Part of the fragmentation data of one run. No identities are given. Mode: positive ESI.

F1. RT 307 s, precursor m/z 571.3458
moz <- c(133.0887, 177.1165, 144.0798, 221.1444, 166.0934, 102.0690, 155.1035, 178.1175, 146.0975, 134.0925, 124.0832, 131.0726, 175.1007, 419.2308, 188.1069, 167.0966, 265.1690, 479.2558, 435.2319, 117.0951, 199.0966, 569.3356, 210.1237, 283.1808, 199.1287, 89.0611, 287.1505, 261.1313, 331.1789, 567.3173)
I <- c(999, 809, 534, 251, 234, 153, 129, 107, 94, 92, 79, 69, 64, 60, 57, 54, 53, 52, 49, 48, 48, 46, 46, 41, 40, 40, 38, 36, 36, 36)

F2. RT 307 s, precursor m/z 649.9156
moz <- c(133.0891, 177.1164, 525.3004, 569.3269, 481.2722, 613.3533, 393.2213, 437.2464, 221.1436, 144.0796, 537.3008, 145.0890, 349.1911, 175.1006, 581.3259, 625.3504, 305.1651, 493.2733, 405.2199, 361.1967, 101.0626, 482.2805, 166.0934, 438.2484, 134.0919, 449.2516, 582.3276, 178.1162, 526.3092, 118.0864, 570.3347, 265.1672, 261.1358, 189.1159, 172.0933, 239.1513)
I <- c(999, 497, 294, 292, 220, 215, 212, 208, 171, 167, 138, 129, 128, 116, 109, 100, 88, 78, 72, 66, 64, 64, 63, 59, 58, 57, 55, 52, 48, 47, 46, 45, 45, 42, 41, 41)

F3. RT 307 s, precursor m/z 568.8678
moz <- c(133.0892, 177.1159, 144.0800, 102.0686, 166.0934, 221.1443, 124.0846, 155.1031, 131.0742, 146.0965, 287.1465, 134.0931, 243.1247, 111.0754, 188.1104, 435.2260, 199.1275, 265.1655, 138.0544, 175.1039, 331.1793, 159.0956, 178.1182, 168.1133, 117.0934, 479.2512, 179.1243, 157.0945, 261.1398, 115.0787, 481.2777, 523.2839)
I <- c(999, 590, 440, 221, 189, 166, 122, 84, 78, 63, 62, 62, 59, 51, 51, 49, 49, 47, 44, 42, 41, 38, 38, 36, 35, 35, 34, 34, 33, 32, 32, 32)

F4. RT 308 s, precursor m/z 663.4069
moz <- c(133.0874, 177.1138, 145.0869, 134.0901, 221.1402, 175.0979, 131.0713, 102.0679, 155.1006, 124.0807, 101.0602, 178.1161, 189.1134, 146.0934, 660.3646, 99.0456, 117.0912, 239.1504, 219.1238, 283.1767, 215.1301, 265.1664, 139.0854, 127.0759)
I <- c(999, 449, 175, 80, 75, 72, 69, 60, 55, 54, 53, 49, 40, 37, 31, 28, 25, 24, 23, 22, 22, 22, 21, 21)

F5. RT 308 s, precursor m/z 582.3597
moz <- c(133.0872, 177.1137, 102.0684, 124.0814, 155.0999, 146.0947, 134.0902, 221.1393, 111.0736, 117.0914, 178.1167, 175.0970, 579.8200, 113.0600, 131.0714, 115.0758, 168.1083, 265.1669, 199.1261, 89.0592)
I <- c(999, 414, 338, 256, 148, 147, 65, 65, 55, 47, 45, 33, 30, 29, 29, 28, 27, 22, 21, 20)

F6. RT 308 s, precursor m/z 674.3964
moz <- c(133.0871, 177.1134, 525.2925, 481.2669, 569.3186, 613.3462, 437.2386, 393.2120, 144.0780, 657.3723, 625.3469, 349.1854, 581.3176, 537.2933, 221.1400, 669.3726, 145.0866, 493.2641, 166.0904, 305.1586, 526.2966, 570.3214, 101.0607, 134.0905, 405.2120, 614.3470, 188.1039, 175.0988, 131.0718, 449.2390, 261.1323, 658.3765, 189.1118, 438.2434, 361.1862, 626.3519)
I <- c(999, 528, 362, 354, 351, 272, 257, 229, 182, 167, 157, 157, 150, 140, 130, 128, 126, 124, 122, 121, 111, 97, 96, 88, 84, 82, 72, 66, 60, 60, 59, 57, 56, 56, 56, 55)

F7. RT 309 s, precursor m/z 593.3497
moz <- c(133.0870, 177.1131, 144.0781, 166.0907, 221.1400, 155.0992, 102.0677, 188.1030, 124.0818, 178.1176, 146.0955, 134.0902, 287.1474, 210.1172, 265.1670, 131.0709, 175.0973, 375.2022, 331.1735, 199.1253, 309.1938, 419.2267, 243.1225, 222.1428, 525.2900, 567.3039, 479.2523, 551.3100, 435.2235)
I <- c(999, 704, 444, 247, 200, 141, 125, 107, 97, 93, 77, 71, 54, 53, 48, 48, 47, 44, 42, 41, 35, 35, 35, 34, 33, 33, 32, 32, 31)

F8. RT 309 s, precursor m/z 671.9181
moz <- c(133.0870, 177.1136, 525.2924, 569.3192, 481.2673, 613.3458, 437.2394, 221.1402, 393.2121, 144.0776, 625.3453, 581.3174, 657.3721, 669.3719, 145.0867, 349.1852, 537.2919, 493.2637, 305.1608, 134.0898, 166.0902, 175.0984, 526.2973, 101.0607, 614.3475, 449.2385, 178.1164, 570.3221, 102.0685, 189.1134, 131.0705, 361.1866, 405.2133, 261.1329, 327.2040, 371.2266)
I <- c(999, 545, 242, 240, 213, 194, 166, 119, 113, 113, 106, 104, 103, 102, 99, 93, 83, 83, 77, 76, 74, 74, 58, 51, 50, 50, 49, 49, 47, 46, 44, 41, 40, 38, 37, 36)

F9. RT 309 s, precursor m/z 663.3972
moz <- c(133.0851, 177.1109, 145.0847, 124.0795, 175.0953, 221.1377, 102.0664, 134.0889, 101.0592, 155.0970, 131.0689, 146.0905, 189.1099, 178.1144, 265.1638, 99.0437, 139.0853, 117.0904, 239.1459, 171.0994, 113.0580, 660.8614, 89.0597, 195.1218, 215.1268, 327.2007, 219.1201, 159.0997, 283.1728, 660.3530)
I <- c(999, 482, 168, 86, 85, 78, 77, 74, 71, 68, 57, 53, 50, 48, 45, 38, 31, 31, 30, 28, 27, 27, 25, 25, 24, 23, 23, 22, 22, 22)

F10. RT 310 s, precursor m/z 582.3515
moz <- c(133.0854, 102.0672, 177.1110, 124.0802, 155.0975, 146.0915, 131.0687, 134.0875, 221.1357, 178.1140, 168.1062, 111.0721, 117.0915, 175.0967, 159.1000, 120.0770, 115.0744, 166.0872, 199.1226, 579.8057, 144.0760, 579.3097)
I <- c(999, 461, 444, 318, 183, 145, 79, 77, 69, 52, 49, 45, 39, 39, 28, 26, 25, 24, 23, 22, 22, 22)

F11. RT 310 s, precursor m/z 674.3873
moz <- c(133.0847, 177.1110, 525.2859, 569.3113, 613.3369, 481.2588, 437.2326, 393.2067, 349.1812, 657.3633, 537.2866, 526.2900, 625.3342, 581.3116, 144.0752, 669.3661, 570.3153, 305.1542, 175.0956, 493.2610, 134.0880, 449.2350, 221.1369, 145.0842, 166.0888, 614.3438, 131.0680, 261.1294, 178.1140, 482.2625, 658.3614, 265.1624, 626.3450, 101.0586, 670.3668, 361.1785)
I <- c(999, 519, 344, 312, 268, 223, 222, 194, 174, 170, 140, 136, 134, 133, 128, 120, 120, 117, 116, 116, 113, 108, 104, 101, 95, 84, 84, 79, 74, 69, 68, 67, 66, 65, 62, 57)

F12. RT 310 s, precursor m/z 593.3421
moz <- c(133.0847, 177.1109, 144.0763, 166.0896, 102.0658, 221.1362, 124.0785, 134.0880, 155.0983, 131.0683, 188.1042, 178.1156, 243.1198, 265.1641, 146.0923, 331.1713, 175.0956, 479.2384, 287.1402, 117.0906, 567.3002, 419.2273, 525.2892, 283.1732, 463.2471, 569.3141, 168.1035, 159.1013, 199.0932, 303.1628, 435.2166, 179.1244, 156.1009, 261.1270)
I <- c(999, 640, 417, 218, 192, 179, 131, 117, 104, 96, 93, 86, 72, 70, 64, 63, 54, 49, 48, 47, 46, 44, 43, 38, 36, 36, 34, 34, 32, 32, 31, 30, 30, 30)

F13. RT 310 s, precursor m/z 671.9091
moz <- c(133.0851, 177.1107, 569.3118, 525.2862, 613.3382, 481.2600, 393.2089, 581.3099, 349.1800, 437.2320, 101.0590, 657.3647, 144.0762, 145.0851, 221.1361, 625.3372, 166.0883, 405.2039, 493.2591, 537.2869, 669.3621, 175.0965, 102.0676, 449.2332, 305.1555, 134.0880, 261.1272, 283.1771, 570.3121, 614.3374, 178.1124, 131.0691, 139.0877, 526.2829, 239.1468, 438.2361)
I <- c(999, 422, 253, 234, 216, 204, 135, 131, 127, 122, 121, 118, 116, 98, 96, 90, 88, 86, 77, 74, 73, 69, 68, 61, 61, 58, 57, 56, 56, 49, 48, 47, 47, 47, 45, 45)

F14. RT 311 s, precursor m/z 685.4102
moz <- c(133.0856, 177.1112, 145.0848, 221.1363, 102.0665, 101.0593, 175.0952, 134.0883, 131.0691, 124.0790, 155.0981, 178.1137, 189.1107, 146.0913, 682.3680, 283.1722, 682.8683, 327.1992, 99.0435, 171.1005, 239.1475, 113.0590, 265.1631)
I <- c(999, 465, 163, 78, 76, 74, 73, 69, 65, 50, 48, 46, 43, 38, 29, 28, 27, 26, 23, 23, 22, 21, 21)

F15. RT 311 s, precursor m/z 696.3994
moz <- c(133.0849, 177.1107, 569.3114, 525.2849, 613.3372, 481.2590, 437.2332, 393.2069, 657.3641, 144.0759, 145.0848, 349.1811, 625.3376, 221.1368, 669.3627, 581.3114, 166.0884, 537.2842, 134.0882, 305.1536, 614.3392, 570.3135, 449.2326, 493.2585, 175.0945, 131.0692, 526.2876, 188.1004, 178.1143, 405.2051, 261.1297, 482.2625, 438.2378, 265.1616, 658.3630, 101.0593)
I <- c(999, 517, 370, 308, 257, 244, 191, 184, 168, 161, 155, 146, 125, 117, 112, 111, 108, 105, 100, 89, 84, 81, 80, 80, 71, 70, 69, 67, 67, 58, 58, 57, 55, 51, 50, 47)

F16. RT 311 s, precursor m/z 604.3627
moz <- c(133.0852, 177.1110, 102.0668, 124.0796, 155.0976, 146.0915, 221.1360, 131.0694, 134.0882, 175.0944, 117.0899, 178.1138, 168.1039, 113.0588, 111.0717, 601.3271, 159.1010, 601.8250, 199.1244)
I <- c(999, 408, 351, 276, 183, 161, 80, 73, 54, 53, 48, 46, 46, 46, 34, 30, 26, 26, 22)

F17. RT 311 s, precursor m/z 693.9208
moz <- c(133.0851, 177.1108, 569.3118, 525.2844, 481.2592, 613.3361, 437.2334, 657.3610, 221.1362, 393.2064, 145.0845, 144.0758, 625.3368, 349.1808, 669.3610, 581.3127, 166.0879, 305.1543, 537.2847, 493.2586, 175.0940, 131.0691, 134.0887, 570.3123, 101.0589, 189.1109, 449.2327, 178.1144, 614.3384, 265.1609, 155.0977, 261.1287, 658.3637, 405.2049, 526.2880, 482.2649)
I <- c(999, 443, 228, 185, 175, 162, 130, 123, 116, 106, 99, 99, 95, 92, 89, 82, 75, 72, 64, 63, 61, 60, 56, 52, 52, 47, 45, 43, 40, 39, 38, 38, 34, 33, 32, 31)

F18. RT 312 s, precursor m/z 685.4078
moz <- c(133.0851, 177.1106, 145.0846, 221.1360, 101.0586, 175.0949, 131.0694, 134.0879, 102.0660, 124.0787, 155.0982, 178.1134, 189.1099, 146.0920, 682.3677, 239.1461, 89.0594, 219.1213, 215.1247, 117.0890, 113.0578, 171.1011, 682.8669, 195.1209, 139.0837, 161.0971)
I <- c(999, 537, 160, 88, 77, 71, 69, 66, 58, 52, 51, 48, 46, 38, 32, 30, 28, 27, 24, 24, 22, 22, 22, 21, 21, 20)

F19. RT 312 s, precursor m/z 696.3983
moz <- c(133.0849, 177.1104, 569.3086, 525.2848, 481.2570, 613.3359, 657.3619, 437.2313, 393.2057, 144.0755, 349.1807, 625.3350, 221.1359, 581.3094, 145.0846, 166.0880, 669.3630, 305.1528, 570.3134, 614.3388, 537.2838, 526.2857, 178.1143, 493.2575, 405.2042, 175.0948, 134.0873, 101.0579, 482.2595, 189.1117, 361.1820, 449.2315, 261.1278, 265.1613, 131.0690, 188.1002)
I <- c(999, 467, 271, 268, 260, 228, 193, 187, 186, 162, 128, 114, 113, 109, 109, 105, 102, 95, 85, 85, 80, 75, 68, 67, 66, 64, 62, 58, 56, 53, 51, 51, 51, 47, 46, 45)

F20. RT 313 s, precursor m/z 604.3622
moz <- c(133.0847, 177.1102, 102.0671, 124.0792, 155.0979, 146.0919, 134.0882, 111.0715, 175.0955, 221.1373, 131.0685, 113.0591, 168.1046, 117.0898, 199.1207, 178.1137, 601.8260, 115.0738, 265.1610, 159.0957, 601.3234, 103.0696, 135.1004, 219.1188, 602.3253, 120.0787, 195.1191, 144.0741)
I <- c(999, 490, 364, 290, 263, 191, 99, 81, 72, 70, 57, 49, 43, 41, 37, 36, 33, 30, 29, 26, 26, 26, 25, 23, 22, 21, 21, 20)

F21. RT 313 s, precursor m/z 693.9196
moz <- c(133.0847, 177.1109, 569.3092, 525.2841, 481.2601, 613.3337, 657.3614, 221.1361, 437.2324, 349.1824, 145.0844, 393.2061, 144.0751, 669.3590, 581.3099, 625.3373, 166.0882, 131.0686, 175.0949, 305.1543, 134.0882, 537.2854, 101.0588, 493.2581, 189.1104, 570.3134, 178.1154, 394.2049, 265.1617, 449.2301, 261.1278, 526.2900, 283.1721, 89.0581, 155.0979, 405.2072)
I <- c(999, 579, 263, 218, 199, 198, 191, 178, 174, 141, 135, 131, 116, 111, 107, 100, 97, 92, 89, 76, 73, 73, 68, 66, 64, 60, 60, 50, 50, 50, 49, 48, 47, 47, 47, 44)

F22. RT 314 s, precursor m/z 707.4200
moz <- c(133.0850, 177.1103, 145.0846, 175.0944, 221.1354, 131.0693, 101.0584, 102.0668, 134.0879, 124.0791, 178.1132, 155.0970, 189.1096, 265.1601, 146.0903, 283.1722, 327.1970, 704.3778, 117.0897, 113.0594, 139.0840, 219.1189, 215.1256, 239.1456, 99.0424)
I <- c(999, 461, 130, 77, 72, 71, 69, 69, 68, 48, 45, 44, 40, 32, 31, 27, 27, 26, 26, 24, 24, 22, 22, 22, 20)

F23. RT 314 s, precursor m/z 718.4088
moz <- c(133.0845, 177.1098, 613.3334, 569.3066, 525.2823, 481.2570, 437.2307, 657.3584, 393.2048, 144.0742, 221.1354, 349.1794, 625.3331, 669.3578, 175.0938, 581.3074, 701.3859, 614.3359, 713.3856, 166.0878, 145.0836, 134.0876, 305.1534, 188.1006, 493.2547, 537.2807, 570.3117, 131.0679, 449.2300, 526.2869, 658.3643, 482.2619, 405.2042, 178.1126, 265.1611, 101.0586)
I <- c(999, 534, 262, 248, 232, 200, 188, 181, 138, 121, 115, 110, 105, 104, 102, 101, 95, 95, 94, 87, 86, 85, 78, 78, 77, 72, 71, 69, 60, 59, 54, 50, 50, 49, 48, 46)

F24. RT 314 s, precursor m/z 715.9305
moz <- c(133.0846, 177.1098, 569.3080, 525.2830, 613.3339, 393.2050, 437.2297, 481.2548, 657.3605, 221.1355, 349.1784, 144.0748, 669.3578, 701.3860, 145.0838, 625.3334, 175.0941, 166.0875, 713.3834, 134.0876, 581.3073, 537.2827, 101.0591, 614.3356, 305.1513, 178.1129, 131.0688, 493.2550, 570.3109, 189.1097, 283.1730, 155.0974, 526.2880, 265.1605, 261.1281, 449.2322)
I <- c(999, 583, 219, 199, 177, 138, 137, 132, 130, 122, 107, 106, 103, 100, 97, 86, 82, 80, 75, 72, 71, 67, 65, 63, 61, 57, 55, 49, 48, 45, 40, 40, 37, 37, 36, 34)

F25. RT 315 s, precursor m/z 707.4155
moz <- c(133.0842, 177.1096, 145.0834, 221.1339, 175.0937, 131.0686, 102.0651, 134.0870, 101.0585, 124.0776, 178.1126, 155.0956, 704.3740, 117.0890, 146.0908, 189.1076, 283.1732, 219.1180, 265.1611, 99.0421, 309.1873, 89.0588, 704.8771, 327.1956, 127.0738, 239.1468, 215.1224, 113.0576)
I <- c(999, 413, 143, 91, 86, 80, 79, 77, 71, 68, 54, 51, 40, 39, 37, 32, 28, 28, 27, 25, 24, 24, 22, 22, 21, 21, 21, 20)

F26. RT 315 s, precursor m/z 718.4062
moz <- c(133.0837, 177.1092, 613.3292, 525.2798, 481.2542, 569.3068, 657.3553, 437.2294, 393.2032, 349.1783, 701.3829, 305.1522, 144.0742, 221.1344, 145.0825, 625.3306, 526.2856, 166.0871, 581.3071, 449.2310, 669.3578, 713.3805, 175.0934, 131.0676, 134.0868, 537.2791, 570.3062, 101.0575, 482.2570, 614.3334, 658.3585, 493.2565, 438.2309, 188.0987, 261.1264, 361.1790)
I <- c(999, 579, 269, 265, 225, 219, 189, 167, 146, 144, 143, 140, 131, 130, 112, 102, 101, 99, 99, 95, 94, 94, 93, 92, 90, 79, 77, 76, 74, 73, 70, 66, 61, 55, 52, 50)

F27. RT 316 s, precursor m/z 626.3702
moz <- c(133.0836, 177.1087, 102.0653, 124.0780, 155.0964, 146.0919, 134.0870, 199.1232, 111.0709, 221.1330, 168.1026, 299.1328, 623.0226, 117.0898, 178.1120, 100.1106, 175.0937, 156.0979, 142.0854, 624.0289, 468.3013, 113.0556, 623.8308, 128.1043, 623.3307, 265.1607, 624.3317, 161.1125, 131.0679, 115.0743, 103.0689, 219.1190, 89.0557, 144.0996, 190.1148, 144.0769)
I <- c(999, 469, 359, 223, 207, 205, 79, 77, 73, 73, 69, 62, 61, 61, 51, 50, 47, 41, 40, 39, 37, 37, 36, 35, 34, 32, 27, 27, 26, 25, 23, 22, 21, 20, 20, 20)

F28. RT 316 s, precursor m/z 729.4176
moz <- c(133.0842, 177.1094, 145.0837, 221.1344, 175.0936, 134.0872, 131.0679, 124.0787, 101.0580, 155.0968, 189.1088, 178.1121, 102.0656, 726.3875, 146.0898, 117.0885, 265.1596, 215.1249, 726.8878, 219.1185, 127.0723, 327.1965, 283.1708, 113.0583, 89.0581, 309.1840, 239.1443)
I <- c(999, 490, 128, 85, 82, 70, 59, 56, 54, 49, 47, 46, 45, 42, 34, 32, 30, 29, 27, 26, 26, 25, 22, 21, 21, 21, 21)

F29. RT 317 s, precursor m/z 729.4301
moz <- c(133.0844, 177.1097, 145.0841, 131.0682, 221.1345, 175.0937, 102.0657, 155.0958, 134.0871, 101.0581, 189.1088, 178.1128, 124.0789, 726.3879, 265.1591, 146.0907, 117.0894, 283.1711, 219.1184, 327.1950, 139.0837, 99.0428, 239.1448, 195.1197, 726.8909, 215.1256, 171.0983)
I <- c(999, 450, 119, 86, 81, 77, 76, 65, 61, 57, 56, 55, 53, 37, 35, 35, 35, 32, 30, 27, 26, 24, 22, 22, 22, 21, 20)

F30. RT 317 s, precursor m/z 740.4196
moz <- c(133.0839, 177.1095, 569.3065, 525.2812, 613.3323, 481.2554, 657.3574, 144.0746, 221.1352, 437.2288, 393.2035, 701.3852, 134.0868, 145.0833, 349.1767, 166.0870, 713.3831, 175.0933, 625.3298, 581.3079, 570.3104, 669.3601, 131.0666, 526.2844, 537.2820, 614.3350, 493.2527, 188.0998, 305.1517, 265.1584, 178.1125, 658.3624, 405.2031, 361.1775, 714.3904, 261.1270)
I <- c(999, 550, 246, 214, 193, 191, 186, 149, 119, 118, 108, 102, 97, 96, 94, 92, 86, 84, 81, 80, 76, 75, 71, 70, 68, 66, 64, 63, 59, 57, 55, 51, 49, 48, 48, 46)

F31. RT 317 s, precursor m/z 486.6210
moz <- c(133.0839, 177.1091, 102.0658, 145.0838, 124.0782, 101.0579, 155.0969, 134.0880, 146.0899, 111.0716, 175.0930, 221.1354, 189.1075, 239.1442, 127.0730, 178.1130, 131.0679, 89.0586, 113.0574, 195.1179, 115.0724, 99.0427, 117.0886)
I <- c(999, 384, 295, 228, 146, 93, 78, 72, 72, 57, 42, 37, 34, 32, 31, 30, 30, 30, 26, 25, 25, 22, 22)

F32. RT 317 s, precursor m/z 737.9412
moz <- c(133.0840, 177.1093, 525.2797, 657.3568, 613.3311, 569.3063, 481.2538, 221.1353, 437.2307, 144.0742, 175.0932, 393.2044, 145.0838, 701.3850, 625.3299, 669.3580, 349.1779, 131.0674, 166.0863, 134.0876, 305.1520, 493.2523, 537.2795, 178.1133, 713.3821, 570.3093, 614.3335, 101.0583, 581.3057, 188.0980, 658.3597, 215.1245, 189.1088, 449.2271, 265.1602, 482.2599)
I <- c(999, 490, 181, 170, 166, 157, 131, 110, 107, 107, 96, 95, 89, 82, 78, 75, 73, 69, 66, 60, 50, 50, 48, 48, 47, 44, 43, 41, 41, 40, 40, 40, 36, 36, 35, 35)

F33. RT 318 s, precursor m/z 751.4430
moz <- c(133.0847, 177.1104, 145.0839, 221.1361, 175.0943, 131.0685, 134.0879, 101.0583, 102.0662, 124.0789, 178.1136, 155.0974, 748.4034, 189.1094, 748.9048, 283.1715, 265.1624, 219.1197, 146.0902, 139.0834, 113.0584, 215.1256, 309.1861, 327.1985, 749.4042, 117.0898)
I <- c(999, 451, 119, 93, 78, 68, 57, 53, 52, 50, 49, 48, 45, 38, 35, 32, 30, 30, 28, 28, 27, 26, 25, 25, 24, 24)

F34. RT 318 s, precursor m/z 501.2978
moz <- c(133.0845, 177.1099, 102.0662, 145.0841, 124.0792, 101.0584, 155.0973, 146.0911, 134.0879, 131.0681, 221.1361, 175.0938, 178.1138, 99.0429, 111.0715, 117.0896, 189.1096, 195.1201, 113.0579, 89.0595, 127.0740)
I <- c(999, 416, 248, 194, 143, 102, 81, 71, 58, 53, 41, 38, 37, 33, 32, 29, 27, 25, 25, 21, 20)

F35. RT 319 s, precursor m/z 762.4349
moz <- c(133.0845, 177.1103, 569.3081, 613.3357, 657.3593, 525.2831, 481.2567, 144.0751, 701.3860, 393.2050, 221.1359, 437.2298, 145.0840, 166.0881, 131.0685, 713.3867, 625.3361, 349.1794, 669.3594, 134.0882, 745.4094, 175.0940, 493.2565, 658.3610, 757.4115, 581.3080, 614.3364, 537.2831, 305.1520, 188.1011, 570.3120, 178.1136, 526.2841, 449.2310, 482.2604, 261.1289)
I <- c(999, 624, 257, 232, 210, 205, 178, 151, 145, 140, 136, 132, 112, 103, 101, 97, 96, 95, 89, 88, 88, 80, 79, 77, 77, 74, 73, 72, 71, 71, 62, 57, 48, 48, 47, 44)

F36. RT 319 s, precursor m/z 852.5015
moz <- c(852.5034, 177.1079, 133.0844)
I <- c(999, 12, 11)

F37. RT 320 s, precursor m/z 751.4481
moz <- c(133.0853, 177.1112, 145.0853, 221.1361, 175.0949, 131.0697, 134.0877, 101.0585, 102.0665, 124.0799, 155.0988, 178.1134, 99.0436, 146.0916, 748.4093, 113.0599, 117.0900, 265.1619, 748.9107, 219.1212, 189.1115, 283.1737, 171.1007, 127.0742, 215.1272, 239.1475, 327.2000)
I <- c(999, 496, 127, 96, 82, 72, 66, 63, 62, 53, 46, 45, 42, 42, 38, 38, 35, 35, 32, 31, 31, 30, 29, 26, 26, 26, 24)

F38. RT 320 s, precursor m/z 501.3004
moz <- c(133.0852, 177.1110, 102.0670, 145.0845, 101.0591, 124.0794, 155.0976, 146.0914, 134.0880, 131.0697, 221.1373, 175.0952, 99.0428, 111.0725, 178.1143, 113.0589, 89.0592, 189.1111, 117.0885, 115.0755, 283.1745, 159.0993)
I <- c(999, 341, 272, 211, 140, 137, 91, 76, 57, 48, 46, 42, 34, 30, 30, 29, 28, 27, 25, 25, 23, 21)

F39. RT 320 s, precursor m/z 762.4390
moz <- c(133.0851, 177.1111, 613.3370, 569.3106, 657.3643, 144.0754, 437.2320, 525.2840, 166.0883, 481.2598, 701.3859, 349.1798, 393.2071, 221.1360, 145.0849, 175.0941, 134.0885, 669.3610, 614.3395, 745.4153, 537.2870, 713.3930, 658.3669, 625.3365, 570.3118, 131.0686, 757.4166, 188.1016, 493.2563, 305.1550, 449.2326, 581.3112, 101.0594, 702.3923, 526.2861, 265.1623)
I <- c(999, 562, 231, 229, 206, 181, 165, 163, 155, 135, 130, 118, 110, 108, 105, 96, 95, 93, 93, 88, 78, 76, 73, 72, 70, 70, 66, 60, 56, 56, 53, 51, 51, 50, 46, 44)

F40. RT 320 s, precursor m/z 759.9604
moz <- c(133.0848, 177.1109, 613.3351, 525.2823, 569.3105, 221.1368, 481.2595, 175.0954, 657.3644, 393.2058, 144.0752, 701.3874, 437.2324, 134.0885, 745.4163, 145.0841, 349.1806, 131.0690, 669.3613, 581.3122, 713.3858, 178.1143, 757.4133, 166.0884, 625.3368, 658.3647, 305.1539, 101.0591, 189.1111, 493.2603, 614.3390, 219.1205, 265.1632, 261.1306, 537.2844, 102.0670)
I <- c(999, 547, 205, 190, 167, 151, 150, 147, 135, 120, 115, 102, 100, 93, 86, 85, 79, 77, 75, 70, 70, 69, 69, 66, 66, 63, 56, 56, 54, 53, 51, 48, 47, 43, 43, 41)

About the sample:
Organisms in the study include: Homo sapiens, Rattus norvegicus
Instrument: maXis
Preparation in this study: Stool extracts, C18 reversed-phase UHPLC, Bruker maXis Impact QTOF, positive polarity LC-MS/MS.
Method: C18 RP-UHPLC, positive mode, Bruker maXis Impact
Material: stool
Data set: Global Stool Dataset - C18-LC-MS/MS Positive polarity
